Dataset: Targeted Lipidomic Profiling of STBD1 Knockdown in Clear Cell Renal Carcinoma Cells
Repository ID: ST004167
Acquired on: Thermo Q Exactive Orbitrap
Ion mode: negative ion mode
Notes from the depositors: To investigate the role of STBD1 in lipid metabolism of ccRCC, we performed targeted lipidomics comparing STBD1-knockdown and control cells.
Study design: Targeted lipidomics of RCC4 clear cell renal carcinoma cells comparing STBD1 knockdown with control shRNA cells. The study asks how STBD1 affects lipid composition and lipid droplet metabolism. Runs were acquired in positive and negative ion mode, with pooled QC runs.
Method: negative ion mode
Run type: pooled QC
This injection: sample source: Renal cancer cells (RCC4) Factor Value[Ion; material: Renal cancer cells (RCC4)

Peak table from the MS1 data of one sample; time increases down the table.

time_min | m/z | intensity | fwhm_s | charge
12.31 | 816.577 | 1.9e4 | 16 | -
12.31 | 228.903 | 1.8e4 | 47 | -
12.31 | 200.940 | 1.5e4 | 24 | -
12.34 | 637.590 | 6.3e4 | 6 | -
12.34 | 942.662 | 3.0e4 | 6 | -
12.34 | 215.092 | 2.7e4 | 33 | -
12.34 | 471.333 | 1.8e4 | 8 | -
12.34 | 673.876 | 1.6e4 | 26 | -
12.34 | 327.218 | 1.6e4 | 54 | -
12.37 | 866.592 | 1.7e5 | 6 | 1
12.37 | 824.611 | 1.3e5 | 8 | 1
12.37 | 864.594 | 1.3e5 | 6 | 1
12.37 | 784.668 | 1.2e5 | 6 | 1
12.37 | 888.632 | 1.2e5 | 6 | 1
12.37 | 956.616 | 5.5e4 | 8 | 1
12.37 | 1034.634 | 3.9e4 | 6 | -
12.37 | 315.834 | 1.9e4 | 25 | -
12.37 | 776.816 | 1.6e4 | 33 | -
12.39 | 692.621 | 1.9e5 | 15 | 1
12.39 | 727.622 | 1.5e5 | 8 | 1
12.39 | 682.594 | 1.4e5 | 16 | -
12.39 | 709.611 | 6.2e4 | 15 | -
12.39 | 778.619 | 3.5e4 | 6 | -
12.39 | 432.866 | 3.4e4 | 67 | -
12.39 | 502.850 | 2.6e4 | 61 | -
12.39 | 708.829 | 2.6e4 | 18 | -
12.39 | 323.910 | 2.0e4 | 26 | -
12.39 | 860.849 | 1.6e4 | 21 | -
12.39 | 352.912 | 1.4e4 | 20 | -
12.42 | 792.582 | 1.7e5 | 6 | 1
12.42 | 712.526 | 1.1e5 | 5 | -
12.42 | 714.524 | 1.0e5 | 5 | 1
12.42 | 684.616 | 9.1e4 | 8 | 1
12.42 | 757.631 | 8.3e4 | 6 | 1
12.42 | 674.587 | 7.9e4 | 8 | -
12.42 | 848.618 | 6.7e4 | 6 | 1
12.42 | 746.592 | 5.3e4 | 6 | -
12.42 | 806.597 | 5.1e4 | 21 | -
12.42 | 854.621 | 4.8e4 | 6 | -
12.42 | 855.623 | 4.3e4 | 6 | -
12.42 | 882.705 | 3.3e4 | 6 | 1
12.42 | 808.627 | 3.3e4 | 16 | -
12.42 | 1139.753 | 2.4e4 | 18 | -
12.42 | 726.542 | 2.1e4 | 11 | -
12.45 | 860.665 | 1.1e5 | 11 | 1
12.45 | 936.677 | 1.0e5 | 6 | 1
12.45 | 885.680 | 7.4e4 | 6 | -
12.45 | 1006.742 | 5.5e4 | 6 | 1
12.45 | 1004.663 | 3.0e4 | 6 | -
12.45 | 786.844 | 2.2e4 | 54 | -
12.45 | 672.860 | 1.7e4 | 48 | -
12.45 | 772.802 | 1.6e4 | 29 | -
12.45 | 325.863 | 1.5e4 | 8 | -
12.45 | 217.865 | 1.4e4 | 51 | -
12.47 | 642.561 | 1.5e5 | 8 | 1
12.47 | 568.841 | 3.2e4 | 31 | -
12.47 | 580.867 | 2.7e4 | 51 | -
12.50 | 812.619 | 6.4e4 | 11 | 1
12.50 | 766.567 | 3.6e4 | 7 | -
12.50 | 1192.786 | 1.8e4 | 25 | -
12.50 | 459.885 | 1.5e4 | 51 | -
12.53 | 864.671 | 1.9e5 | 8 | 1
12.53 | 978.649 | 8.5e4 | 7 | 1
12.53 | 942.687 | 7.9e4 | 7 | 1
12.53 | 1112.745 | 7.9e4 | 7 | 1
12.53 | 878.593 | 6.0e4 | 8 | 1
12.53 | 876.594 | 5.5e4 | 7 | -
12.53 | 1034.729 | 5.2e4 | 7 | -
12.53 | 796.668 | 5.1e4 | 7 | 1
12.53 | 900.632 | 4.9e4 | 7 | -
12.53 | 880.605 | 2.9e4 | 13 | -
12.53 | 998.752 | 2.9e4 | 7 | -
12.53 | 1096.529 | 1.9e4 | 10 | -
12.53 | 265.851 | 1.6e4 | 13 | -
12.56 | 824.580 | 1.5e5 | 13 | 1
12.56 | 956.653 | 1.2e5 | 8 | 1
12.56 | 892.567 | 8.6e4 | 12 | 1
12.56 | 672.571 | 8.1e4 | 7 | 1
12.56 | 786.603 | 7.0e4 | 10 | 1
12.56 | 704.624 | 5.9e4 | 8 | 1
12.56 | 694.592 | 5.9e4 | 8 | -
12.56 | 730.577 | 5.3e4 | 12 | -
12.56 | 960.553 | 5.0e4 | 13 | 1
12.56 | 891.692 | 4.1e4 | 7 | -
12.56 | 828.696 | 3.2e4 | 7 | -
12.56 | 1028.540 | 2.9e4 | 13 | 1
12.56 | 699.590 | 2.9e4 | 8 | -
12.56 | 814.552 | 2.8e4 | 12 | -
12.56 | 882.538 | 1.8e4 | 12 | -
12.56 | 243.124 | 1.5e4 | 26 | -
12.58 | 704.596 | 1.5e5 | 7 | 1
12.58 | 1103.717 | 7.3e4 | 8 | 1
12.58 | 1054.662 | 5.5e4 | 7 | -
12.58 | 1052.662 | 5.2e4 | 7 | -
12.58 | 1280.665 | 4.2e4 | 7 | -
12.58 | 248.987 | 3.7e4 | 52 | -
12.58 | 948.775 | 2.3e4 | 7 | -
12.58 | 802.612 | 1.7e4 | 10 | -
12.61 | 1144.688 | 1.2e5 | 7 | 1
12.61 | 782.608 | 1.1e5 | 16 | 1
12.61 | 643.534 | 8.9e4 | 7 | -
12.61 | 1290.691 | 8.9e4 | 7 | 1
12.61 | 1212.676 | 6.6e4 | 8 | -
12.61 | 1170.685 | 5.2e4 | 7 | -
12.61 | 1238.674 | 4.4e4 | 7 | -
12.61 | 1358.680 | 4.1e4 | 7 | -
12.61 | 1148.699 | 3.9e4 | 7 | -
12.61 | 1185.646 | 3.1e4 | 7 | -
12.61 | 1208.826 | 2.9e4 | 7 | -
12.61 | 1066.671 | 2.7e4 | 7 | -
12.61 | 377.273 | 2.4e4 | 23 | -
12.61 | 1165.768 | 2.3e4 | 13 | -
12.61 | 846.621 | 2.3e4 | 20 | -
12.61 | 850.596 | 2.2e4 | 15 | -
12.61 | 1117.660 | 2.2e4 | 7 | -
12.61 | 228.160 | 1.7e4 | 23 | -
12.61 | 341.270 | 1.6e4 | 51 | -
12.61 | 764.582 | 1.5e4 | 16 | -
12.64 | 669.550 | 3.0e4 | 8 | -
12.64 | 338.198 | 3.0e4 | 36 | -
12.64 | 899.658 | 2.2e4 | 16 | 1
12.64 | 638.826 | 1.6e4 | 49 | -
12.67 | 236.105 | 1.0e5 | 15 | 1
12.67 | 1172.782 | 7.4e4 | 6 | 1
12.67 | 1318.785 | 4.1e4 | 6 | -
12.67 | 708.615 | 2.2e4 | 15 | -
12.67 | 508.877 | 2.0e4 | 32 | -
12.67 | 753.532 | 2.0e4 | 8 | -
12.67 | 309.171 | 1.9e4 | 11 | -
12.67 | 443.866 | 1.9e4 | 52 | -
12.67 | 208.065 | 1.9e4 | 16 | -
12.67 | 962.567 | 1.8e4 | 18 | -
12.67 | 257.212 | 1.6e4 | 33 | -
12.67 | 379.922 | 1.5e4 | 8 | -
12.69 | 473.283 | 1.7e5 | 15 | 1
12.69 | 631.508 | 1.3e5 | 6 | -
12.69 | 684.548 | 1.1e5 | 10 | -
12.69 | 1250.797 | 1.1e5 | 6 | 1
12.69 | 265.148 | 1.0e5 | 15 | -
12.69 | 239.903 | 7.1e4 | 11 | -
12.69 | 732.592 | 5.1e4 | 10 | -
12.69 | 421.227 | 4.7e4 | 15 | -
12.69 | 225.897 | 4.4e4 | 11 | -
12.69 | 371.901 | 3.8e4 | 29 | 1
12.69 | 254.917 | 3.8e4 | 8 | -
12.69 | 396.891 | 3.4e4 | 34 | -
12.69 | 633.505 | 3.4e4 | 7 | -
12.69 | 757.417 | 3.3e4 | 6 | -
12.69 | 773.413 | 3.1e4 | 8 | -
12.69 | 767.410 | 2.8e4 | 6 | -
12.69 | 640.841 | 2.8e4 | 65 | -
12.69 | 294.953 | 2.7e4 | 28 | -
12.69 | 226.966 | 2.6e4 | 39 | -
12.69 | 322.905 | 2.6e4 | 65 | -
12.69 | 220.147 | 2.5e4 | 11 | -
12.69 | 940.627 | 2.3e4 | 15 | 1
12.69 | 250.982 | 2.3e4 | 42 | -
12.69 | 755.417 | 2.3e4 | 6 | -
12.69 | 1240.767 | 2.2e4 | 6 | -
12.69 | 375.878 | 2.2e4 | 51 | -
12.69 | 299.961 | 2.1e4 | 15 | -
12.69 | 378.154 | 2.0e4 | 46 | -
12.69 | 589.902 | 1.8e4 | 44 | -
12.69 | 491.360 | 1.7e4 | 29 | -
12.69 | 205.988 | 1.7e4 | 41 | -
12.69 | 227.894 | 1.6e4 | 8 | -
12.69 | 365.888 | 1.6e4 | 34 | -
12.69 | 390.902 | 1.5e4 | 46 | -
12.69 | 464.879 | 1.5e4 | 11 | -
12.69 | 489.278 | 1.5e4 | 16 | -
12.69 | 429.151 | 1.5e4 | 25 | -
12.69 | 328.904 | 1.5e4 | 16 | -
12.72 | 826.595 | 7.1e4 | 15 | 1
12.72 | 239.949 | 7.1e4 | 13 | -
12.72 | 675.516 | 5.9e4 | 10 | 1
12.72 | 439.889 | 5.1e4 | 21 | -
12.72 | 963.613 | 4.4e4 | 29 | -
12.72 | 894.581 | 4.4e4 | 10 | 1
12.72 | 695.456 | 3.6e4 | 6 | -
12.72 | 766.402 | 3.1e4 | 6 | -
12.72 | 1191.783 | 2.7e4 | 25 | -
12.72 | 507.877 | 2.4e4 | 51 | -
12.72 | 367.907 | 2.3e4 | 53 | -
12.72 | 241.946 | 2.3e4 | 23 | -
12.72 | 285.909 | 2.0e4 | 15 | -
12.72 | 930.598 | 2.0e4 | 10 | -
12.72 | 953.695 | 1.8e4 | 13 | -
12.72 | 644.852 | 1.6e4 | 13 | -
12.75 | 886.711 | 4.3e4 | 11 | -
12.75 | 728.642 | 4.3e4 | 7 | -
12.75 | 275.880 | 1.7e4 | 31 | -
12.75 | 511.853 | 1.5e4 | 15 | -
12.77 | 872.681 | 7.3e4 | 8 | -
12.77 | 862.656 | 4.4e4 | 10 | 1
12.77 | 702.535 | 3.7e4 | 11 | -
12.77 | 215.868 | 2.3e4 | 57 | -
12.77 | 785.626 | 1.8e4 | 15 | -
12.80 | 1063.654 | 9.5e4 | 13 | 1
12.80 | 1131.641 | 6.2e4 | 15 | 1
12.80 | 710.564 | 5.7e4 | 7 | -
12.80 | 799.671 | 4.1e4 | 10 | -
12.80 | 701.533 | 4.0e4 | 8 | -
12.80 | 765.626 | 3.4e4 | 10 | -
12.80 | 248.984 | 3.3e4 | 51 | -
12.80 | 1121.612 | 3.1e4 | 8 | -
12.80 | 986.642 | 2.9e4 | 8 | 1
12.80 | 737.576 | 2.6e4 | 8 | -
12.80 | 1189.600 | 2.2e4 | 8 | -
12.80 | 1057.636 | 2.2e4 | 8 | -
12.80 | 989.649 | 2.1e4 | 7 | -
12.80 | 1335.604 | 1.6e4 | 8 | -
12.80 | 944.668 | 1.5e4 | 7 | -
12.83 | 995.667 | 1.9e5 | 13 | 1
12.83 | 870.705 | 1.5e5 | 7 | 1
12.83 | 670.592 | 1.3e5 | 8 | 1
12.83 | 982.674 | 5.9e4 | 13 | -
12.83 | 1194.811 | 4.9e4 | 7 | -
12.83 | 1199.630 | 4.1e4 | 11 | 1
12.83 | 1053.625 | 3.7e4 | 23 | 1
12.83 | 938.691 | 3.7e4 | 7 | -
12.83 | 964.702 | 2.3e4 | 15 | -
12.83 | 957.662 | 2.2e4 | 11 | -
12.83 | 1125.622 | 2.1e4 | 10 | -
12.83 | 835.803 | 2.0e4 | 13 | -
12.83 | 335.891 | 1.7e4 | 15 | -
12.83 | 1257.586 | 1.6e4 | 8 | -
12.83 | 265.851 | 1.5e4 | 11 | -
12.85 | 888.670 | 1.6e5 | 21 | 1
12.85 | 823.766 | 9.3e4 | 25 | 1
12.85 | 654.606 | 6.9e4 | 7 | -
12.85 | 219.845 | 5.8e4 | 15 | -
12.85 | 940.702 | 5.5e4 | 21 | -
12.85 | 644.576 | 5.2e4 | 7 | -
12.85 | 850.785 | 4.9e4 | 28 | 1
12.85 | 947.772 | 4.5e4 | 11 | 1
12.85 | 918.655 | 3.5e4 | 11 | 1
12.85 | 1267.614 | 2.5e4 | 8 | -
12.85 | 279.857 | 1.8e4 | 8 | -
12.85 | 231.871 | 1.8e4 | 29 | -
12.85 | 325.863 | 1.7e4 | 10 | -
12.85 | 1025.648 | 1.5e4 | 8 | -
12.88 | 912.676 | 8.8e4 | 6 | 1
12.88 | 1047.777 | 4.9e4 | 6 | -
12.88 | 201.149 | 1.9e4 | 54 | -
12.91 | 784.623 | 5.7e4 | 10 | -
12.91 | 1083.764 | 4.1e4 | 15 | 1
12.94 | 771.641 | 1.9e5 | 8 | 1
12.94 | 781.509 | 1.3e5 | 6 | -
12.94 | 724.647 | 1.2e5 | 8 | 1
12.94 | 1010.729 | 9.6e4 | 6 | -
12.94 | 771.479 | 9.5e4 | 6 | -
12.94 | 702.872 | 7.4e4 | 8 | -
12.94 | 715.620 | 6.2e4 | 8 | -
12.94 | 708.652 | 4.6e4 | 7 | -
12.94 | 822.645 | 4.2e4 | 6 | -
12.94 | 778.614 | 3.5e4 | 8 | -
12.97 | 676.626 | 1.5e5 | 6 | 1
12.97 | 731.630 | 1.4e5 | 6 | 1
12.97 | 736.647 | 8.2e4 | 6 | -
12.97 | 714.618 | 7.5e4 | 11 | -
12.97 | 899.697 | 7.1e4 | 11 | -
12.97 | 1030.597 | 5.3e4 | 15 | -
12.97 | 782.832 | 3.6e4 | 6 | -
12.97 | 1057.750 | 3.4e4 | 11 | -
12.99 | 698.631 | 1.1e5 | 6 | -
12.99 | 962.609 | 8.3e4 | 16 | -
12.99 | 333.938 | 6.0e4 | 15 | -
12.99 | 473.306 | 5.1e4 | 57 | -
12.99 | 201.940 | 4.4e4 | 11 | -
12.99 | 391.897 | 3.3e4 | 19 | -
13.02 | 894.620 | 1.8e5 | 13 | 1
13.02 | 620.599 | 1.8e5 | 6 | -
13.02 | 310.931 | 1.3e5 | 18 | -
13.02 | 955.606 | 1.3e5 | 8 | -
13.02 | 514.894 | 1.1e5 | 164 | -
13.02 | 271.228 | 9.2e4 | 44 | -
13.02 | 221.154 | 9.0e4 | 13 | -
13.02 | 650.610 | 8.8e4 | 11 | -
13.02 | 368.890 | 7.1e4 | 11 | -
13.02 | 376.904 | 6.0e4 | 11 | -
13.02 | 436.878 | 5.2e4 | 95 | -
13.02 | 1159.568 | 4.7e4 | 6 | -
13.02 | 536.885 | 4.5e4 | 24 | -
13.02 | 312.205 | 4.3e4 | 13 | -
13.02 | 421.227 | 4.1e4 | 13 | -
13.02 | 271.192 | 3.6e4 | 26 | -
13.02 | 295.228 | 3.1e4 | 16 | -
13.05 | 242.943 | 1.7e5 | 11 | -
13.05 | 941.663 | 1.5e5 | 8 | 1
13.05 | 1669.380 | 1.5e5 | 6 | -
13.05 | 956.611 | 1.3e5 | 6 | -
13.05 | 908.657 | 1.2e5 | 6 | -
13.05 | 940.650 | 1.1e5 | 6 | -
13.05 | 1050.620 | 1.1e5 | 6 | -
13.05 | 1023.594 | 1.1e5 | 8 | -
13.05 | 236.105 | 1.0e5 | 10 | -
13.05 | 666.511 | 9.2e4 | 228 | -
13.05 | 1091.581 | 9.2e4 | 7 | -
13.05 | 986.646 | 8.8e4 | 6 | -
13.05 | 1660.356 | 8.4e4 | 6 | -
13.05 | 900.712 | 7.2e4 | 8 | -
13.05 | 945.578 | 6.8e4 | 8 | -
13.05 | 444.891 | 6.5e4 | 75 | -
13.05 | 1128.639 | 6.4e4 | 6 | -
13.05 | 203.060 | 5.8e4 | 23 | -
13.05 | 297.244 | 5.7e4 | 26 | -
13.05 | 941.707 | 4.5e4 | 19 | -
13.05 | 226.966 | 4.0e4 | 10 | -
13.05 | 430.927 | 3.5e4 | 64 | -
13.05 | 322.914 | 3.3e4 | 14 | -
13.05 | 241.144 | 2.3e4 | 41 | -
13.07 | 446.906 | 1.5e5 | 21 | -
13.07 | 696.614 | 1.1e5 | 5 | -
13.07 | 362.941 | 6.0e4 | 14 | -
13.07 | 735.626 | 5.0e4 | 8 | -
13.07 | 469.914 | 4.7e4 | 42 | -
13.07 | 721.614 | 4.6e4 | 6 | -
13.07 | 300.902 | 4.0e4 | 18 | -
13.10 | 718.610 | 1.7e5 | 8 | 1
13.10 | 850.632 | 1.6e5 | 8 | -
13.10 | 708.607 | 1.1e5 | 6 | -
13.10 | 936.594 | 8.7e4 | 11 | -
13.10 | 1032.758 | 8.4e4 | 6 | 1
13.10 | 852.646 | 5.3e4 | 13 | -
13.10 | 918.621 | 4.0e4 | 6 | -
13.10 | 247.119 | 2.7e4 | 71 | -
13.13 | 887.725 | 2.5e4 | 13 | -
13.13 | 373.224 | 1.6e4 | 53 | -
13.15 | 883.704 | 3.7e4 | 11 | -
13.15 | 698.632 | 3.5e4 | 5 | -
13.15 | 731.630 | 2.3e4 | 8 | -
13.15 | 257.819 | 2.0e4 | 19 | -
13.15 | 229.108 | 1.9e4 | 13 | -
13.15 | 511.853 | 1.4e4 | 15 | -
13.18 | 833.796 | 9.0e4 | 156 | -
13.18 | 873.643 | 4.1e4 | 23 | -
13.18 | 997.682 | 3.8e4 | 13 | -
13.18 | 771.480 | 2.6e4 | 6 | -
13.18 | 594.843 | 1.6e4 | 11 | -
13.18 | 307.852 | 1.5e4 | 8 | -
13.21 | 862.712 | 1.5e5 | 16 | 1
13.21 | 824.771 | 5.9e4 | 97 | 1
13.21 | 930.700 | 3.8e4 | 18 | -
13.21 | 1065.671 | 2.5e4 | 18 | 1
13.23 | 306.938 | 1.9e4 | 53 | -
13.26 | 255.822 | 1.9e4 | 51 | -
13.26 | 207.837 | 1.5e4 | 8 | -
13.29 | 691.539 | 1.6e4 | 15 | -
13.32 | 874.691 | 1.6e5 | 7 | -
13.32 | 1208.826 | 7.9e4 | 7 | 1
13.32 | 952.708 | 7.0e4 | 7 | 1
13.32 | 998.690 | 3.1e4 | 13 | -
13.32 | 773.656 | 1.9e4 | 8 | -
13.32 | 574.850 | 1.6e4 | 48 | -
13.34 | 762.624 | 2.0e5 | 8 | 1
13.34 | 734.648 | 2.6e4 | 6 | -
13.34 | 1167.783 | 2.3e4 | 18 | -
13.34 | 527.873 | 2.3e4 | 53 | -
13.34 | 332.923 | 1.8e4 | 25 | -
13.37 | 870.705 | 1.6e5 | 6 | 1
13.37 | 792.861 | 4.5e4 | 133 | -
13.37 | 908.635 | 2.6e4 | 11 | -
13.37 | 716.842 | 2.6e4 | 138 | -
13.37 | 562.824 | 2.4e4 | 39 | -
13.37 | 233.155 | 2.2e4 | 15 | -
13.37 | 506.862 | 2.1e4 | 49 | -
13.37 | 1009.750 | 2.0e4 | 16 | -
13.37 | 976.623 | 1.9e4 | 8 | -
13.37 | 443.898 | 1.8e4 | 16 | -
13.37 | 431.260 | 1.7e4 | 44 | -
13.37 | 228.160 | 1.7e4 | 29 | -
13.37 | 663.848 | 1.7e4 | 35 | -
13.40 | 916.663 | 1.9e5 | 6 | 1
13.40 | 894.624 | 1.9e5 | 6 | 1
13.40 | 892.626 | 1.7e5 | 6 | 1
13.40 | 702.541 | 1.7e5 | 6 | 1
13.40 | 812.699 | 1.5e5 | 6 | 1
13.40 | 736.608 | 1.4e5 | 8 | 1
13.40 | 984.649 | 8.7e4 | 6 | 1
13.40 | 1062.666 | 7.4e4 | 6 | 1
13.40 | 512.879 | 5.2e4 | 146 | -
13.40 | 957.623 | 4.6e4 | 6 | -
13.40 | 897.716 | 4.3e4 | 8 | -
13.40 | 943.680 | 4.3e4 | 6 | -
13.40 | 248.987 | 4.0e4 | 53 | -
13.40 | 947.592 | 4.0e4 | 6 | -
13.40 | 468.897 | 3.9e4 | 56 | -
13.40 | 988.662 | 3.8e4 | 6 | -
13.40 | 537.902 | 3.7e4 | 44 | -
13.40 | 434.863 | 3.4e4 | 67 | -
13.40 | 1025.607 | 3.4e4 | 6 | -
13.40 | 1052.637 | 3.2e4 | 6 | -
13.40 | 806.595 | 2.5e4 | 10 | -
13.40 | 228.903 | 2.5e4 | 18 | -
13.40 | 222.878 | 2.5e4 | 21 | -
13.40 | 213.149 | 2.5e4 | 13 | -
13.40 | 830.593 | 2.4e4 | 28 | -
13.40 | 459.885 | 2.1e4 | 53 | -
13.40 | 776.816 | 2.1e4 | 53 | -
13.40 | 232.915 | 1.7e4 | 31 | -
